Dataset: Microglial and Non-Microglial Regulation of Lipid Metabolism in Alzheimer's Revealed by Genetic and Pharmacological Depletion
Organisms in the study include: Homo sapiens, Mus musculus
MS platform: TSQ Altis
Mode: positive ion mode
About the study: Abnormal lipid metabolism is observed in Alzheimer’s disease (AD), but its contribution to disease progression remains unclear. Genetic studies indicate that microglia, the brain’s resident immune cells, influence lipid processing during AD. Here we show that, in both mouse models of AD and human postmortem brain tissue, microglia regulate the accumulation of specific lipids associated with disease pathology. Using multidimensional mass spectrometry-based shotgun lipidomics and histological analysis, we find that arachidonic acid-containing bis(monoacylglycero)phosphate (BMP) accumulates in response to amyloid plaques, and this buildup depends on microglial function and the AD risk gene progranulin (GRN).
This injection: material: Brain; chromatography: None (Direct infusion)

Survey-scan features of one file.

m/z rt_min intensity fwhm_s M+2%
604.2 0.73 2.7e5 4 -
980.5 0.73 2.6e5 14 -
979.5 0.73 2.6e5 5 -
876.9 0.73 2.5e5 4 -
984.0 0.73 2.3e5 10 -
625.6 0.74 3.1e5 263 -
884.4 0.74 3.1e5 281 -
635.0 0.74 3.1e5 8 -
959.7 0.74 3.1e5 14 -
873.5 0.74 3.0e5 7 -
889.1 0.74 2.7e5 5 -
992.3 0.74 2.0e5 6 -
588.0 0.74 2.9e5 7 -
954.0 0.74 2.8e5 3 -
631.9 0.75 3.2e5 8 -
885.7 0.75 3.2e5 6 -
674.7 0.75 3.0e5 7 -
612.7 0.75 2.9e5 7 -
508.6 0.76 3.2e5 4 -
898.0 0.76 2.6e5 6 -
744.1 0.76 2.3e5 4 -
624.9 0.77 3.2e5 3 -
874.5 0.77 3.1e5 6 -
672.2 0.77 2.6e5 9 -
836.1 0.78 3.1e5 4 -
952.1 0.78 2.9e5 15 -
854.8 0.78 2.9e5 3 -
628.2 0.78 2.8e5 11 -
643.9 0.78 2.8e5 10 -
533.6 0.79 3.2e5 11 -
667.9 0.79 3.0e5 6 -
937.9 0.79 3.0e5 15 -
993.7 0.79 2.6e5 8 -
667.0 0.79 3.1e5 4 -
933.6 0.79 3.0e5 258 -
674.0 0.79 2.9e5 9 -
940.1 0.79 2.4e5 4 -
628.5 0.80 3.2e5 257 -
964.8 0.80 3.0e5 3 -
976.4 0.80 3.0e5 11 -
